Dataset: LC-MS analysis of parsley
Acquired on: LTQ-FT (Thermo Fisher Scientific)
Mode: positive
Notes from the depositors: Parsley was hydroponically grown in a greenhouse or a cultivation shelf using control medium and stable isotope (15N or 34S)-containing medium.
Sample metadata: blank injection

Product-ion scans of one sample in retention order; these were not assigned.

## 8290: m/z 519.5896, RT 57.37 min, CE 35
mass/charge    rel_int
298.9539       248
436.1641       396
445.3587       416
457.1580       431
473.2435       253
500.5507       539
501.2457       999
502.2299       674
505.0734       235
510.2719       330

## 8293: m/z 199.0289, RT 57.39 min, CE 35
mass/charge    rel_int
69.0685        130
80.9692        124
82.8832        220
95.0815        109
97.0143        224
100.0751       96
107.0395       139
111.0897       137
121.0251       137
157.9769       999

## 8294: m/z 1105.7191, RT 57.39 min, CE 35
mass/charge    rel_int
1015.4399      847
1028.5227      662
1032.9463      295
1061.7087      999

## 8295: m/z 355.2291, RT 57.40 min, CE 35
mass/charge    rel_int
243.2490       44
267.1879       49
313.8961       505
319.2886       50
331.7304       86
336.2801       351
337.2864       999

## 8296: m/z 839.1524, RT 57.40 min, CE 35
mass/charge    rel_int
357.7725       222
652.1625       625
667.8586       396
795.5517       553
803.0518       382
821.1824       230
822.0760       682
822.7302       215
826.9493       999
831.0464       478

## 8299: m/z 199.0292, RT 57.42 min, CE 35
mass/charge    rel_int
69.0025        127
80.9339        112
83.0417        221
95.0182        111
97.1003        189
107.0348       163
111.0738       117
121.0522       126
157.9380       999
181.1423       90

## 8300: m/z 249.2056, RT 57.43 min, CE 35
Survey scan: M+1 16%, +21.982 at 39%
mass/charge    rel_int
100.9615       91
114.9043       321
117.0324       96
173.0101       999
174.9106       99
207.9710       81
231.0631       125

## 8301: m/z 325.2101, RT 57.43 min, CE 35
mass/charge    rel_int
211.9974       41
268.1895       806
269.2283       999
307.2782       82

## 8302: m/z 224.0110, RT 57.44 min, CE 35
mass/charge    rel_int
152.0316       75
153.1627       75
182.9471       999
206.7857       220
208.0875       162

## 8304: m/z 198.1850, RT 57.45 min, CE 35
mass/charge    rel_int
68.9619        487
81.0415        442
83.0416        999
95.0447        557
97.0473        835
107.0952       549
110.8886       380
114.0668       376
120.9209       515
157.0604       373

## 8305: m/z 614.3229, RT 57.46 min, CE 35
mass/charge    rel_int
309.2235       253
465.0775       194
504.9407       268
512.5217       294
567.8257       643
578.7750       227
595.4178       647
596.2742       999
597.1276       557
604.7530       303

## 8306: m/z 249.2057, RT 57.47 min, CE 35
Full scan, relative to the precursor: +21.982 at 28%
mass/charge    rel_int
100.9785       76
114.9338       301
116.9700       127
172.8951       999
175.0524       60
191.0466       52
193.0824       89
203.0436       53
207.9984       86
231.0656       182
